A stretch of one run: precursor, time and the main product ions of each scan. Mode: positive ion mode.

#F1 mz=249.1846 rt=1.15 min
161.096 999; 118.078 291; 174.900 179; 84.960 122; 160.125 87; 190.944 69; 176.119 66; 162.099 57; 202.895 34; 115.123 33; 208.913 22; 133.101 21; 85.028 21

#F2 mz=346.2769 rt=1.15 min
75.026 999; 286.219 543; 304.230 274; 117.073 155; 93.036 83; 242.230 42; 287.221 41; 230.211 28; 244.887 23

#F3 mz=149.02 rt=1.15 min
149.023 999; 84.959 639; 132.003 310; 84.044 228; 73.065 224; 130.966 206; 130.008 154; 89.940 141; 121.028 133; 59.049 114; 112.006 110; 104.008 108; 78.997 104; 88.952 101; 122.019 92; 113.963 90; 72.937 73; 96.033 65; 130.050 64; 102.013 53; 105.033 48; 102.055 42; 87.044 41; 112.966 41; 88.075 41; 105.962 37; 60.986 37; 85.084 36; 113.940 36; 112.955 35; 71.929 32; 132.102 30; 130.017 21; 80.992 20; 71.952 20; 131.950 19

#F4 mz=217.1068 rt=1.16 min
217.105 999; 155.070 965; 173.081 870; 111.044 469; 83.049 247; 116.070 149; 69.070 97; 84.959 97; 101.059 96; 70.065 83; 156.073 75; 199.096 45; 111.116 44; 194.973 42; 174.084 36; 129.054 32; 200.102 31; 89.059 30; 129.070 26; 130.978 25

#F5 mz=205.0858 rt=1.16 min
85.028 999; 149.023 239; 145.930 194; 163.940 183; 60.081 157; 72.081 100; 128.951 91; 96.961 86; 141.958 78; 86.031 74; 145.049 65; 113.964 62; 144.102 54; 105.935 51; 90.976 45; 135.945 41; 73.945 41; 140.961 40; 117.934 38; 55.934 36

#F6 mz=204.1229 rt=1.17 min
85.028 999; 204.123 458; 60.081 153; 145.930 132; 163.940 111; 145.049 102; 149.023 90; 128.950 49; 96.961 44; 72.081 38; 144.102 36; 73.945 32; 105.935 31; 135.945 26; 55.935 24; 86.032 21

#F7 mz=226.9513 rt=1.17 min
90.977 999; 145.930 287; 143.959 191; 99.969 182; 163.940 148; 84.959 137; 96.960 125; 190.944 63; 117.980 56; 112.050 44; 73.945 40; 153.126 39; 208.955 38; 186.006 37; 98.961 37; 113.964 36; 70.065 35; 84.081 35; 69.070 32; 75.036 30; 145.954 30; 106.948 27; 55.935 26; 61.929 25; 63.057 25

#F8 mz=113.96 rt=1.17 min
72.937 999; 71.029 294; 82.014 290; 58.065 288; 79.054 229; 69.070 220; 98.096 207; 62.024 198; 96.080 132; 113.964 126; 97.065 118; 71.940 89; 56.965 44; 67.054 36; 86.096 31; 61.007 30; 73.064 30; 53.019 27; 95.086 25; 90.948 22; 67.022 21; 72.080 20

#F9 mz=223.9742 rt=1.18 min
149.023 999; 141.958 439; 113.963 422; 97.969 156; 134.027 148; 150.026 138; 137.964 85; 177.054 82; 129.138 71; 88.021 67; 95.049 59; 140.962 46; 96.972 43; 72.937 43; 73.065 40; 159.945 31; 182.962 21; 138.972 21

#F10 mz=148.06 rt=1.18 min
84.044 999; 130.050 310; 102.055 220; 84.960 194; 84.081 134; 130.008 84; 130.966 66; 130.086 61; 148.060 61; 73.065 51; 88.952 49; 78.997 48; 89.940 42; 112.006 32; 121.028 29; 85.048 28; 59.049 27; 87.044 25; 102.013 24; 72.937 23; 102.091 23; 85.028 21

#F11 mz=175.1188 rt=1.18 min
175.119 999; 70.065 644; 116.070 494; 60.056 491; 158.092 267; 130.097 205; 106.992 203; 72.081 193; 78.997 166; 158.003 147; 112.087 85; 84.044 76; 110.008 69; 157.108 59; 111.009 46; 111.968 45; 94.965 44; 102.013 44; 112.006 43; 84.959 41; 113.963 26; 156.102 25; 115.939 25; 120.081 23; 139.962 20; 126.956 19; 117.054 19; 92.950 19; 60.987 19; 129.102 18; 133.950 17; 116.993 17; 129.020 16; 71.068 15; 117.074 14; 125.003 14

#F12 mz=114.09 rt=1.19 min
114.091 999; 72.937 298; 58.065 188; 98.096 108; 69.070 98; 79.054 70; 97.064 59; 71.029 55; 82.014 49; 96.081 49; 62.024 29; 67.054 22; 73.065 22; 90.947 11; 53.019 11; 55.054 10; 82.018 8; 73.937 7; 70.065 7; 70.012 6; 55.018 6

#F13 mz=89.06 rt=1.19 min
56.965 999; 61.029 413; 72.081 386; 72.044 125; 70.065 109; 60.958 94; 70.012 78; 71.940 60; 61.007 58; 79.017 58; 70.980 24; 58.961 22

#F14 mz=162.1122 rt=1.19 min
162.112 999; 84.960 223; 103.039 146; 60.081 121; 102.091 35; 85.028 34; 116.070 31; 102.055 19; 125.986 17; 88.039 13; 99.969 12; 105.034 11; 98.961 10; 117.979 10; 121.065 7; 84.044 7; 113.963 6; 145.034 6; 70.029 6; 74.024 5

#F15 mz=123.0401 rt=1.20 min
61.007 999; 70.012 961; 56.965 458; 79.018 380; 82.014 198; 68.982 180; 86.992 165; 77.020 76; 79.054 62; 81.070 62; 95.049 53; 100.024 49; 123.044 41

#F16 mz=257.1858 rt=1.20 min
129.138 999; 257.185 557; 155.118 485; 198.940 438; 216.951 374; 84.959 243; 200.128 193; 85.028 105; 83.049 81; 195.150 58; 78.097 47; 71.949 47; 60.996 42; 53.014 42

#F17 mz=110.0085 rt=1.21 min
70.013 999; 56.965 852; 61.007 852; 79.018 353; 72.937 351; 77.999 305; 88.004 224; 87.004 213; 78.999 150; 90.947 77; 98.961 67; 82.996 66; 77.020 63; 68.993 58; 71.940 57; 70.980 48; 86.025 43; 67.054 28; 69.070 23

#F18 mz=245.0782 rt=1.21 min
112.050 999; 70.065 389; 203.052 338; 186.007 211; 116.071 167; 227.050 146; 204.018 133; 84.044 76; 227.103 76; 221.930 75; 205.068 59; 226.119 55; 141.048 50; 209.039 50; 123.004 49; 113.054 49; 72.080 43; 185.988 37; 79.996 31

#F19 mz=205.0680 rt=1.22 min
205.068 999; 85.028 591; 145.929 134; 149.023 101; 60.081 89; 163.940 78; 96.961 56; 72.081 54; 145.049 46; 128.950 45; 86.031 43; 55.934 38; 105.934 32; 113.963 32; 135.945 18; 144.102 17; 114.971 16; 101.964 13; 73.945 13; 117.934 12

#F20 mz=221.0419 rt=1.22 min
104.107 999; 130.008 739; 78.997 122; 60.044 51; 150.982 50; 131.011 44; 102.013 41; 74.060 39; 171.041 20

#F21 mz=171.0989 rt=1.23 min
171.099 999; 130.966 837; 119.018 672; 128.023 500; 110.012 403; 84.960 300; 89.940 244; 112.006 233; 130.008 230; 98.975 189; 88.952 189; 101.007 185; 72.937 180; 128.951 168; 112.956 143; 109.958 133; 69.070 113; 113.964 94; 129.959 88; 130.017 85; 130.050 82; 69.033 81; 148.977 77; 107.085 68; 111.010 50; 56.965 43; 89.007 42; 78.997 39; 93.070 38; 83.085 37; 84.044 37; 89.071 36; 135.117 35; 125.096 35; 88.932 34; 137.028 34

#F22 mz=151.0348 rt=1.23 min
110.008 999; 120.025 572; 82.014 507; 111.020 388; 73.065 362; 119.018 268; 129.031 266; 89.060 251; 128.019 219; 98.012 207; 89.007 199; 102.015 199; 68.982 193; 132.003 182; 98.975 163; 135.101 155; 86.993 147; 80.002 135; 107.085 123; 101.007 116; 56.965 103; 84.044 100; 104.008 92; 111.010 88; 93.010 88; 100.024 73; 110.975 70; 117.091 67; 93.070 66; 69.033 65; 114.988 61; 109.065 58; 135.030 58; 122.019 56; 113.964 53; 129.021 36

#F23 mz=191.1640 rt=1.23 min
59.049 999; 105.963 712; 102.013 462; 149.952 360; 110.008 324; 84.960 293; 74.060 258; 57.070 162; 134.045 157; 119.017 142; 154.966 132; 125.964 127; 120.024 82; 137.964 66; 174.076 61; 85.945 61; 128.070 58; 88.039 56; 128.019 56; 120.066 55; 98.975 54; 149.023 50; 174.055 45; 131.951 45; 101.060 45; 84.044 42; 62.060 41; 113.940 41; 78.997 40; 132.902 39; 82.014 38; 73.065 36; 126.973 36; 131.083 36; 130.049 34; 72.937 34

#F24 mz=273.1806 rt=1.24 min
273.183 999; 205.068 883; 140.068 504; 70.065 290; 227.050 141; 144.102 126; 186.006 100; 232.924 86; 158.056 82; 187.037 75; 156.041 58; 152.899 52; 90.055 50; 71.962 47

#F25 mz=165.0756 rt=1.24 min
69.033 999; 85.028 303; 83.049 273; 147.065 228; 118.943 215; 165.076 184; 111.044 183; 99.044 173; 129.054 148; 72.937 148; 74.953 134; 142.967 128; 57.034 125; 90.948 124; 73.065 112; 124.956 111; 81.033 103; 61.029 98; 74.023 81; 56.942 72; 87.044 66; 71.049 65; 84.959 57; 70.037 55; 100.932 34; 59.049 34; 118.086 32; 73.028 29; 146.937 28; 68.049 27; 113.964 25; 100.076 24; 101.059 23; 103.038 22; 88.952 21

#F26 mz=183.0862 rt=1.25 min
69.033 999; 113.964 862; 97.969 306; 83.049 255; 141.958 252; 85.028 171; 111.044 132; 147.065 119; 99.044 104; 72.937 100; 104.107 97; 129.054 83; 87.044 71; 61.029 64; 56.942 59; 57.034 50; 127.979 43; 81.033 43; 71.049 36; 70.037 35; 164.092 32; 73.028 24; 103.039 23; 112.967 22

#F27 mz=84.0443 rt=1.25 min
84.044 999; 56.050 260; 56.965 43; 55.054 36; 72.028 35; 63.023 28; 67.054 21; 59.976 17

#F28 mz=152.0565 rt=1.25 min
152.057 999; 69.033 650; 120.025 614; 73.065 464; 111.020 456; 89.060 306; 89.007 250; 129.031 249; 135.101 219; 102.015 173; 80.002 160; 98.975 159; 99.044 153; 57.034 151; 98.012 143; 110.008 141; 111.968 121; 135.030 93; 117.091 93; 107.086 84; 82.014 83; 110.975 75; 56.965 72; 119.018 69; 93.010 69; 71.049 63; 93.070 61; 71.013 58; 70.941 58; 125.060 57; 111.044 54; 127.033 54; 112.006 52; 58.997 52; 117.054 52; 73.028 51

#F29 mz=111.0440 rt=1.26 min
70.013 999; 56.965 915; 61.007 867; 88.004 450; 78.999 352; 79.018 305; 83.049 238; 111.044 192; 72.937 181; 70.065 166; 89.002 158; 69.070 143; 55.054 141; 77.998 140; 93.070 122; 79.996 115; 69.033 97; 98.961 53; 70.942 51; 87.004 46; 67.054 38; 95.012 38; 90.947 38; 83.996 37; 70.980 36; 97.009 30; 91.054 27; 77.020 25; 93.033 25; 97.953 25; 65.038 23; 55.057 21; 74.937 21

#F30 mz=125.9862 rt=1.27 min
84.960 999; 81.070 439; 69.033 333; 98.975 284; 96.015 270; 89.940 241; 109.101 230; 74.002 226; 79.054 212; 81.033 204; 109.028 196; 64.997 179; 56.965 175; 105.020 172; 67.935 171; 80.992 92; 83.007 85; 78.997 84; 85.065 83; 85.945 78; 114.025 76; 83.049 70; 97.028 69; 109.065 69; 82.065 64; 67.054 64; 108.961 57; 55.054 55; 90.015 50; 71.930 49; 80.097 43; 118.147 42; 81.009 40; 72.937 37

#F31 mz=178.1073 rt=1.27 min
178.107 999; 149.023 517; 118.086 221; 113.963 160; 150.027 137; 102.091 59; 141.958 56; 73.028 51; 157.044 45; 59.049 45; 97.968 44; 105.033 44; 60.081 43; 119.034 40; 118.032 39; 96.961 38; 128.951 38; 75.026 38; 69.033 35; 131.001 35; 111.020 34; 85.028 32; 159.945 32; 161.096 31; 96.015 29; 137.964 17; 115.039 17; 114.948 16; 72.937 16; 132.101 16; 126.025 14; 141.935 14; 57.034 13; 139.042 13; 117.028 13; 97.028 13

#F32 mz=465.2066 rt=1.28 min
303.155 999; 98.060 679; 235.108 214; 116.070 143; 148.060 112; 69.033 96; 237.004 86; 192.046 80; 367.745 67; 331.001 67; 349.994 66; 104.107 63; 71.049 57; 100.097 55

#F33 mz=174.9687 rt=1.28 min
70.065 999; 116.071 636; 72.081 621; 60.056 443; 158.093 284; 130.097 234; 129.102 206; 106.992 196; 78.997 189; 84.044 166; 132.958 110; 114.055 96; 158.081 94; 126.955 92; 159.076 88; 158.003 87; 120.081 81; 112.075 76; 118.086 73; 114.947 51; 114.102 51; 83.049 50; 112.087 50; 113.964 47; 69.033 46; 118.947 43; 55.054 42; 71.068 42

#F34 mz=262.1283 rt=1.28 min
262.128 999; 187.054 233; 216.123 220; 144.102 206; 172.049 133; 141.031 76; 118.086 71; 194.081 59; 244.117 57; 178.049 54; 85.028 51; 156.036 47; 184.096 30; 188.091 30; 126.025 28; 145.105 27; 132.025 26; 74.060 26; 212.092 25; 116.071 25; 86.096 22; 226.107 22; 216.086 22; 182.081 13; 163.044 12; 130.049 11; 147.030 11; 214.106 10; 133.033 9; 247.104 9; 152.070 9; 170.081 8; 84.044 8; 260.083 8; 117.020 8; 141.078 8

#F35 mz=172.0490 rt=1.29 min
120.025 999; 130.966 654; 129.031 541; 111.020 518; 119.018 434; 132.004 424; 141.030 346; 110.013 313; 109.101 208; 113.940 196; 98.975 189; 116.070 186; 89.940 180; 102.015 168; 128.023 165; 130.050 154; 126.025 149; 126.972 146; 113.963 145; 132.025 145; 131.951 132; 112.956 128; 89.007 84; 95.085 83; 109.959 76; 84.044 75; 105.020 74; 83.930 72; 84.959 71; 69.033 71; 69.070 70; 70.065 70; 172.049 69; 107.085 66; 67.054 60; 135.030 60

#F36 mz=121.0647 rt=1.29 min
74.060 999; 121.064 633; 56.050 508; 84.960 389; 93.070 299; 102.055 210; 103.054 144; 104.008 132; 91.054 122; 75.063 116; 103.955 52; 95.049 51; 58.065 42; 77.038 40; 57.053 33; 84.044 32; 78.997 32; 57.034 30; 62.929 27; 56.965 26; 64.983 24

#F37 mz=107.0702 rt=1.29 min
60.045 999; 88.039 141; 79.054 93; 91.054 82; 61.048 67; 75.010 41; 56.965 23

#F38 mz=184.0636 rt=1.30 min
104.107 999; 184.064 925; 69.033 434; 83.049 115; 85.028 74; 111.044 53; 99.044 52; 147.065 47; 86.096 37; 70.037 36; 105.110 34; 61.029 31; 129.054 29; 113.963 29; 87.044 28; 97.969 28; 57.034 24

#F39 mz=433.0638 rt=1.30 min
237.005 999; 255.015 606; 297.027 412; 98.984 236; 312.013 206; 322.034 188; 267.016 186; 173.961 108; 132.958 102; 169.966 98; 199.977 89; 309.027 86; 325.022 68; 313.013 59; 114.947 58; 251.060 56; 148.061 54; 69.033 46

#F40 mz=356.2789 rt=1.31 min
205.068 999; 161.096 506; 175.057 442; 249.184 423; 177.091 255; 176.120 157; 118.086 140; 118.077 77; 250.189 43; 237.055 36; 237.005 32; 131.002 31; 203.052 31; 235.998 29; 133.101 26; 184.064 23; 147.955 22; 160.125 22; 144.101 22; 175.112 20

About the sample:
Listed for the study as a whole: Bacteria, Fungi
MS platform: Q Exactive Plus
This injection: material: surface swab extract (ethanol) of wetted wood coupon; extract: ethanol swab extract; method: reverse phase LC-MS/MS, Q Exactive Plus
Data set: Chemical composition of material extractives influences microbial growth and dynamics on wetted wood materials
